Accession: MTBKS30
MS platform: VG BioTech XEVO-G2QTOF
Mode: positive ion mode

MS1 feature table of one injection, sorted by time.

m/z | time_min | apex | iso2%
276.626 | 6.43 | 8.3e2 | -
517.233 | 6.44 | 9.4e2 | -
673.276 | 6.44 | 5.2e2 | -
595.258 | 6.44 | 1.7e3 | -
470.201 | 6.44 | 6.4e2 | -
307.170 | 6.44 | 8.6e2 | -
466.237 | 6.45 | 5.4e2 | -
529.182 | 6.45 | 7.7e2 | -
509.186 | 6.45 | 5.2e2 | -
590.206 | 6.45 | 5.2e2 | -
505.223 | 6.46 | 6.5e2 | -
517.226 | 6.46 | 1.7e3 | -
675.241 | 6.47 | 6.7e2 | -
465.219 | 6.47 | 6.7e2 | -
530.202 | 6.47 | 6.2e2 | -
419.256 | 6.47 | 5.9e2 | -
530.191 | 6.47 | 7.6e2 | -
709.378 | 6.48 | 8.3e2 | -
709.397 | 6.48 | 5.8e2 | -
419.263 | 6.48 | 5.2e2 | -
530.201 | 6.49 | 6.2e2 | -
449.330 | 6.53 | 5.6e2 | -
565.212 | 6.53 | 5.8e2 | -
620.328 | 6.54 | 1.3e3 | -
449.323 | 6.54 | 7.2e2 | -
621.322 | 6.54 | 5.6e2 | -
553.249 | 6.54 | 8.0e2 | -
112.018 | 6.58 | 8.6e2 | -
158.003 | 6.59 | 5.5e2 | -
325.089 | 6.60 | 8.4e2 | -
530.234 | 6.60 | 8.1e2 | -
568.228 | 6.60 | 8.8e2 | -
1054.371 | 6.61 | 7.9e2 | -
529.229 | 6.61 | 6.4e2 | -
449.193 | 6.61 | 1.7e3 | 29
1021.369 | 6.61 | 1.2e3 | -
1053.402 | 6.61 | 5.6e2 | -
316.102 | 6.61 | 5.3e2 | -
1021.387 | 6.61 | 1.8e3 | -
1038.352 | 6.61 | 6.2e2 | -
496.205 | 6.62 | 5.3e2 | -
569.228 | 6.62 | 5.2e2 | -
550.147 | 6.62 | 5.5e2 | -
1036.379 | 6.62 | 5.6e2 | -
1055.392 | 6.62 | 5.1e2 | -
1019.367 | 6.63 | 1.0e3 | -
545.215 | 6.63 | 6.2e2 | -
568.218 | 6.63 | 1.7e3 | -
491.167 | 6.63 | 1.2e3 | -
530.234 | 6.63 | 7.0e2 | -
555.142 | 6.63 | 5.6e2 | -
1039.389 | 6.63 | 1.2e3 | -
513.212 | 6.63 | 9.6e2 | -
491.171 | 6.63 | 1.3e3 | -
545.221 | 6.64 | 9.0e2 | -
316.108 | 6.64 | 6.3e2 | -
536.240 | 6.64 | 5.5e2 | -
569.220 | 6.64 | 6.9e2 | -
566.142 | 6.64 | 6.9e2 | -
475.177 | 6.64 | 6.4e2 | -
555.153 | 6.64 | 6.0e2 | -
1036.353 | 6.64 | 6.0e2 | -
530.200 | 6.64 | 1.6e3 | -
1035.362 | 6.64 | 1.2e3 | -
544.217 | 6.64 | 1.8e3 | -
1055.374 | 6.64 | 9.3e2 | -
332.085 | 6.64 | 6.8e2 | -
496.204 | 6.65 | 5.6e2 | -
334.083 | 6.65 | 1.0e3 | -
553.247 | 6.65 | 5.8e2 | -
556.251 | 6.65 | 6.7e2 | -
1035.383 | 6.65 | 5.2e2 | -
333.587 | 6.65 | 1.0e3 | -
566.157 | 6.65 | 5.7e2 | -
325.092 | 6.66 | 5.9e2 | -
536.239 | 6.66 | 5.4e2 | -
1053.354 | 6.66 | 7.6e2 | -
1054.390 | 6.66 | 5.2e2 | -
650.307 | 6.69 | 6.6e2 | -
650.286 | 6.70 | 7.7e2 | -
158.003 | 6.70 | 5.6e2 | -
494.196 | 6.71 | 6.6e2 | -
650.305 | 6.71 | 9.9e2 | -
493.198 | 6.73 | 6.8e2 | -
496.206 | 6.73 | 6.0e2 | -
528.191 | 6.74 | 9.4e2 | -
503.206 | 6.74 | 6.9e2 | -
595.258 | 6.75 | 7.3e2 | -
528.198 | 6.75 | 1.1e3 | -
158.962 | 6.78 | 8.4e2 | -
163.038 | 6.83 | 6.1e2 | -
565.205 | 6.83 | 1.3e3 | -
510.175 | 6.83 | 6.3e2 | -
421.238 | 6.84 | 8.4e2 | -
586.231 | 6.84 | 5.6e2 | -
510.192 | 6.84 | 6.7e2 | -
565.213 | 6.85 | 1.4e3 | -
586.234 | 6.86 | 6.9e2 | -
527.195 | 6.86 | 5.6e2 | -
393.244 | 6.86 | 5.2e2 | -
586.225 | 6.86 | 7.7e2 | -
565.225 | 6.86 | 7.4e2 | -
228.198 | 6.89 | 5.1e2 | -
630.275 | 6.90 | 6.3e2 | 25
535.230 | 6.91 | 5.7e2 | -
181.122 | 6.91 | 5.9e2 | -
535.221 | 6.92 | 8.2e2 | -
181.125 | 6.92 | 6.5e2 | -
527.192 | 6.92 | 6.1e2 | -
535.232 | 6.93 | 8.1e2 | -
535.225 | 6.94 | 8.9e2 | 9
158.004 | 6.95 | 7.0e2 | -
158.154 | 6.97 | 5.2e2 | -
163.039 | 6.98 | 5.1e2 | -
521.251 | 7.03 | 6.4e2 | -
405.281 | 7.04 | 9.2e2 | -
539.268 | 7.04 | 1.7e3 | -
521.260 | 7.05 | 1.0e3 | -
423.290 | 7.05 | 8.8e2 | -
521.258 | 7.07 | 6.4e2 | -
521.251 | 7.07 | 5.1e2 | -
158.002 | 7.14 | 6.5e2 | -
541.209 | 7.16 | 1.2e3 | -
541.212 | 7.18 | 6.2e2 | -
589.216 | 7.19 | 5.6e2 | -
158.965 | 7.24 | 5.3e2 | -
158.003 | 7.25 | 5.5e2 | -
158.964 | 7.26 | 5.8e2 | -
158.961 | 7.31 | 7.6e2 | -
230.249 | 7.33 | 6.8e2 | -
634.306 | 7.37 | 6.2e2 | -
184.988 | 7.40 | 5.9e2 | -
527.192 | 7.41 | 5.4e2 | -
449.234 | 7.47 | 1.7e3 | -
184.986 | 7.48 | 5.2e2 | -
519.242 | 7.48 | 1.2e3 | -
537.251 | 7.48 | 1.0e3 | -
537.258 | 7.48 | 1.1e3 | -
450.242 | 7.48 | 6.5e2 | -
450.236 | 7.49 | 5.4e2 | -
519.251 | 7.49 | 5.8e2 | -
519.234 | 7.50 | 6.1e2 | -
537.255 | 7.51 | 6.2e2 | -
158.003 | 7.52 | 5.2e2 | -
316.283 | 7.52 | 5.5e2 | -
316.287 | 7.55 | 9.3e2 | -
316.283 | 7.56 | 8.5e2 | -
163.040 | 7.60 | 5.1e2 | -
158.962 | 7.62 | 5.9e2 | -
163.039 | 7.65 | 6.0e2 | -
172.169 | 7.70 | 5.7e2 | -
494.199 | 7.70 | 1.4e3 | -
1024.396 | 7.71 | 6.1e2 | -
1059.341 | 7.71 | 7.7e2 | -
305.574 | 7.71 | 6.5e2 | -
324.090 | 7.71 | 6.2e2 | -
326.590 | 7.71 | 5.9e2 | -
529.228 | 7.72 | 8.5e2 | -
1038.414 | 7.72 | 7.1e2 | -
304.576 | 7.72 | 1.2e3 | -
325.592 | 7.72 | 1.1e3 | -
553.228 | 7.73 | 6.0e2 | -
556.260 | 7.73 | 5.3e2 | -
326.088 | 7.73 | 1.5e3 | -
308.114 | 7.73 | 6.9e2 | -
1059.354 | 7.73 | 5.5e2 | -
316.101 | 7.73 | 5.5e2 | -
305.074 | 7.74 | 5.3e2 | -
552.225 | 7.74 | 1.3e3 | -
1023.421 | 7.74 | 7.7e2 | -
1059.338 | 7.74 | 7.2e2 | -
304.576 | 7.75 | 1.3e3 | -
529.222 | 7.75 | 6.9e2 | -
550.158 | 7.75 | 1.1e3 | -
304.574 | 7.77 | 9.3e2 | -
494.195 | 7.77 | 6.6e2 | -
550.163 | 7.77 | 5.1e2 | -
494.189 | 7.77 | 6.2e2 | -
513.200 | 7.78 | 1.3e3 | -
184.986 | 7.79 | 6.8e2 | -
111.520 | 7.79 | 6.2e2 | -
158.961 | 7.82 | 5.5e2 | -
319.303 | 7.85 | 5.5e2 | -
184.984 | 7.85 | 5.4e2 | -
184.986 | 7.89 | 5.3e2 | -
511.195 | 7.89 | 9.9e2 | -
158.003 | 7.90 | 5.3e2 | -
184.986 | 7.94 | 6.1e2 | -
139.988 | 8.04 | 5.9e2 | -
111.521 | 8.07 | 6.2e2 | -
183.081 | 8.09 | 1.2e3 | -
90.507 | 8.11 | 5.2e2 | -
158.963 | 8.14 | 5.1e2 | -
184.986 | 8.18 | 6.1e2 | -
184.988 | 8.23 | 5.1e2 | -
90.507 | 8.29 | 5.6e2 | -
579.264 | 8.29 | 8.5e2 | -
139.988 | 8.31 | 6.4e2 | -
184.986 | 8.39 | 7.3e2 | -
90.507 | 8.42 | 6.0e2 | -
